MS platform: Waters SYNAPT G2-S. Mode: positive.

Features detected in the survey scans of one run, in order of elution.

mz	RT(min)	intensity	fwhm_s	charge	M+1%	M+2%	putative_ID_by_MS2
437.1912	8.11	2.2e5	21	-	-	-
119.0854	8.11	1.4e4	17	-	-	-
337.2332	8.11	1.1e4	21	-	-	-
115.9639	8.11	6.1e3	68	-	-	-
492.3054	8.11	5.9e3	12	-	-	-
500.2737	8.20	2.8e5	16	-	-	-	LPE 20:5, C25H42NO7P [M+H]+
359.2563	8.20	1.8e5	21	-	-	-	C23H35O3+
385.2325	8.20	1.7e4	17	-	-	-
570.2783	8.20	1.0e4	56	1	36	11
100.9567	8.20	8.5e3	111	-	-	-
279.1223	8.20	4.2e3	33	-	-	-
267.2099	8.20	3.6e3	21	-	-	-
285.2206	8.20	3.4e3	26	-	-	-
295.0997	8.26	1.3e5	26	-	-	-
542.3201	8.26	1.2e5	26	-	-	-	LPC 20:5, C28H48NO7P [M+H]+
519.3235	8.26	3.6e4	12	-	-	-
361.2328	8.26	1.2e4	21	-	-	-
476.2753	8.26	5.7e3	17	-	-	-
541.3050	8.26	5.3e3	12	-	-	-
546.2784	8.26	4.8e3	59	-	-	-
643.2806	8.32	1.3e4	51	1	36	15
463.3017	8.32	7.0e3	21	-	-	-
373.1957	8.32	4.4e3	12	-	-	-
401.1907	8.32	3.2e3	30	-	-	-
556.2191	8.32	3.1e3	69	-	-	-
481.2293	8.32	3.1e3	25	-	-	-
464.2798	8.40	4.0e4	81	-	-	-
431.2950	8.40	1.0e4	14	-	-	-
409.3078	8.40	1.0e4	21	-	-	-
522.2817	8.40	9.2e3	56	1	38	-
397.3080	8.40	8.1e3	26	-	-	-
413.3025	8.40	6.9e3	21	-	-	-
792.5472	8.40	5.3e3	59	1	43	-
124.9643	8.40	5.3e3	115	-	-	-
544.2641	8.40	5.3e3	111	1	45	-
415.3173	8.40	5.1e3	26	-	-	-
482.2898	8.40	4.4e3	56	1	36	-
466.2809	8.40	4.2e3	65	-	-	-
487.3207	8.40	4.1e3	14	-	-	-
603.2878	8.40	3.4e3	69	-	-	-
494.3207	8.46	8.5e5	18	1	23	4
385.2715	8.46	3.3e5	18	1	25	-
516.3023	8.46	1.7e5	18	1	24	-
569.3387	8.46	6.2e4	13	-	-	-
383.3286	8.46	4.9e3	21	-	-	-
544.3362	8.55	3.5e6	14	1	28	-
184.0729	8.55	1.0e6	18	1	5	-
542.3182	8.55	1.0e6	14	1	26	-
566.3179	8.55	3.9e5	14	-	-	-	C28H50NNaO7P+
502.2898	8.55	1.6e5	18	-	-	-
361.2720	8.55	1.6e5	18	1	23	-
337.2722	8.55	3.3e4	14	-	-	-
124.9996	8.55	2.6e4	26	-	-	-
240.0988	8.55	2.1e4	18	-	-	-
524.2721	8.55	1.8e4	14	-	-	-
547.2857	8.55	1.8e4	21	-	-	-
527.3290	8.55	1.7e4	25	-	-	-
104.1070	8.55	1.0e4	18	-	-	-
454.2798	8.61	6.0e4	18	-	-	-
410.2537	8.61	5.0e4	13	-	-	-
462.2654	8.61	1.6e4	18	-	-	-
327.2298	8.61	9.5e3	60	-	-	-
657.3604	8.61	9.3e3	21	-	-	-
277.2150	8.61	8.8e3	21	-	-	-
577.3884	8.70	7.2e5	13	1	28	-
621.4142	8.70	6.8e5	16	-	-	-
665.4399	8.70	5.1e5	16	1	32	-
709.4658	8.70	3.1e5	16	1	34	-
572.4331	8.70	2.0e5	13	-	-	-
660.4844	8.70	1.5e5	16	-	-	-
753.4920	8.70	1.3e5	16	-	-	-
593.3619	8.70	1.2e5	13	-	-	-
797.5181	8.70	4.7e4	16	1	42	-
748.5364	8.70	4.3e4	16	-	-	-
638.3915	8.70	4.1e4	13	-	-	-
682.4168	8.70	3.6e4	16	-	-	-
401.2854	8.76	1.1e6	13	1	19	-
445.3110	8.76	9.4e5	13	1	21	-
357.2595	8.76	8.0e5	13	1	17	-
489.3368	8.76	7.2e5	18	1	24	-
533.3624	8.76	5.1e5	18	-	-	-
313.2336	8.76	3.2e5	13	1	14	-
568.3341	8.76	2.5e5	18	-	-	-	LPC 22:6, C30H50NO7P [M+H]+
528.4069	8.76	1.2e5	18	-	-	-
508.3362	8.76	1.0e5	18	-	-	-
505.3101	8.76	9.3e4	18	1	26	-
423.3290	8.76	8.8e4	13	-	-	-
549.3365	8.76	7.4e4	18	-	-	-
461.2847	8.76	6.5e4	18	-	-	-
335.2773	8.76	6.1e4	13	-	-	-
504.3042	8.76	4.2e4	21	-	-	-
417.2596	8.76	3.7e4	13	-	-	-
363.2872	8.76	3.4e4	13	-	-	-
269.2077	8.76	2.9e4	21	-	-	-
133.0856	8.76	1.5e4	13	-	-	-
329.2073	8.76	1.4e4	13	-	-	-
708.4031	8.76	1.2e4	21	-	-	-
177.1118	8.76	1.1e4	27	-	-	-
563.3136	8.76	3.6e3	21	-	-	-
303.2304	8.82	9.1e4	16	-	-	-
570.3508	8.82	7.8e4	30	1	34	-
343.2227	8.82	2.3e4	25	-	-	-
365.1339	8.82	1.3e4	13	-	-	-
444.3001	8.82	6.5e3	21	-	-	-
780.4259	8.82	5.0e3	16	-	-	-
119.0856	8.82	4.7e3	52	-	-	-
764.4291	8.82	3.1e3	25	-	-	-
496.3374	8.91	6.4e6	14	1	34	-	LPC 16:0, C24H50NO7P [M+H]+
518.3184	8.91	8.4e5	18	-	-	-	C24H50NNaO7P+
478.3262	8.91	2.0e5	18	1	24	-
313.2723	8.91	1.7e5	18	-	-	-
534.2918	8.91	8.2e4	14	-	-	-
459.2456	8.91	8.0e4	14	-	-	-
104.1070	8.91	6.9e4	18	-	-	-
314.0281	8.91	1.0e4	14	-	-	-
184.0729	8.97	1.8e5	22	-	-	-
240.0989	8.97	1.6e4	22	-	-	-
680.4125	8.97	5.9e3	25	-	-	-
522.3523	9.05	4.9e6	13	1	29	5	LPC 18:1, C26H52NO7P [M+H]+
480.3053	9.05	9.3e5	14	-	-	-	C23H47NO7P+
544.3337	9.05	5.6e5	13	1	26	-
636.3828	9.05	1.5e5	23	1	34	-
339.2879	9.05	1.3e5	18	-	-	-
504.3417	9.05	1.0e5	18	1	26	-
415.3007	9.05	3.4e4	18	-	-	-
658.3651	9.05	2.4e4	14	-	-	-
486.2637	9.05	1.5e4	13	-	-	-
285.2201	9.12	2.1e4	30	-	-	-
618.3721	9.12	2.1e4	21	-	-	-
622.3660	9.12	8.2e3	21	-	-	-
672.3803	9.12	6.3e3	18	-	-	-
580.3209	9.12	5.5e3	21	-	-	-
329.2456	9.12	5.4e3	21	-	-	-
748.4310	9.12	4.3e3	34	-	-	-
690.3916	9.12	3.6e3	39	-	-	-
824.5547	9.12	3.1e3	27	-	-	-
580.3567	9.20	4.8e5	13	1	27	-
676.4133	9.20	2.3e5	21	-	-	-
602.3383	9.20	1.4e5	13	-	-	-
538.3097	9.20	9.5e4	13	-	-	-
397.2922	9.20	3.3e4	21	-	-	-
634.3660	9.20	2.7e4	30	-	-	-
665.4179	9.20	1.4e4	21	1	43	-
445.2856	9.20	1.3e4	27	-	-	-
704.4082	9.20	1.3e4	16	-	-	-
738.4981	9.20	9.1e3	21	-	-	-
692.4094	9.20	8.9e3	30	-	-	-
594.3719	9.26	1.5e5	13	-	-	-
606.3713	9.26	9.9e4	18	1	33	-
616.3534	9.26	4.9e4	13	1	33	-
564.3251	9.26	3.2e4	30	1	33	22
517.3673	9.26	2.9e4	21	-	-	-
608.3856	9.26	2.2e4	18	-	-	-
718.4230	9.26	1.7e4	18	-	-	-
648.3807	9.26	1.5e4	13	-	-	-
662.3968	9.26	8.2e3	21	-	-	-
788.4619	9.26	3.3e3	44	-	-	-
507.3256	9.33	1.6e5	16	1	27	-
463.2998	9.33	1.6e5	21	-	-	-
419.2741	9.33	1.0e5	16	-	-	-
621.3914	9.33	3.1e4	21	-	-	-
552.3556	9.33	2.7e4	16	-	-	-
624.3822	9.33	2.6e4	30	-	-	-
536.3666	9.33	2.4e4	16	-	-	-
632.3878	9.33	1.9e4	30	-	-	-
696.4097	9.33	5.0e3	34	-	-	-
702.4297	9.33	4.8e3	34	-	-	-
730.4211	9.33	3.2e3	27	-	-	-
782.5641	9.41	1.0e6	51	1	45	-
786.5950	9.41	1.4e5	51	1	46	12	PC 36:2, C44H84NO8P [M+H]+
764.5170	9.41	9.0e4	43	1	47	24
813.6786	9.41	3.5e4	43	1	52	-
768.5476	9.41	3.3e4	46	1	48	-
790.5322	9.41	2.8e4	46	1	50	-
761.5801	9.41	2.6e4	80	1	27	-
792.5461	9.41	2.0e4	55	1	48	-
636.3829	9.41	2.0e4	21	-	-	-
350.2648	9.41	1.7e4	21	-	-	-
787.6630	9.41	1.5e4	48	1	51	-
623.4985	9.41	1.5e4	43	1	47	23
716.5178	9.41	1.2e4	46	1	41	-
742.5323	9.41	1.1e4	43	1	42	-
811.5921	9.41	9.8e3	55	-	-	-
651.4049	9.41	9.6e3	21	1	51	-
519.3276	9.41	9.2e3	18	2	44	-
385.2714	9.41	9.1e3	13	-	-	-
634.4015	9.41	8.3e3	26	-	-	-
744.5469	9.41	8.1e3	46	1	45	-
740.5153	9.41	7.2e3	48	1	43	-
627.5291	9.41	6.9e3	39	-	-	-
801.6782	9.41	6.3e3	48	1	57	-
649.5149	9.41	5.1e3	30	1	41	-
750.4473	9.41	4.0e3	30	-	-	-
703.5646	9.41	3.5e3	34	-	-	-
687.4908	9.47	3.2e4	18	1	49	-
716.4441	9.47	3.1e4	21	1	44	-
297.2383	9.47	2.2e4	18	-	-	-
815.6922	9.47	2.2e4	43	1	43	13
658.4017	9.47	1.7e4	30	1	47	-
668.3854	9.47	1.4e4	23	-	-	-
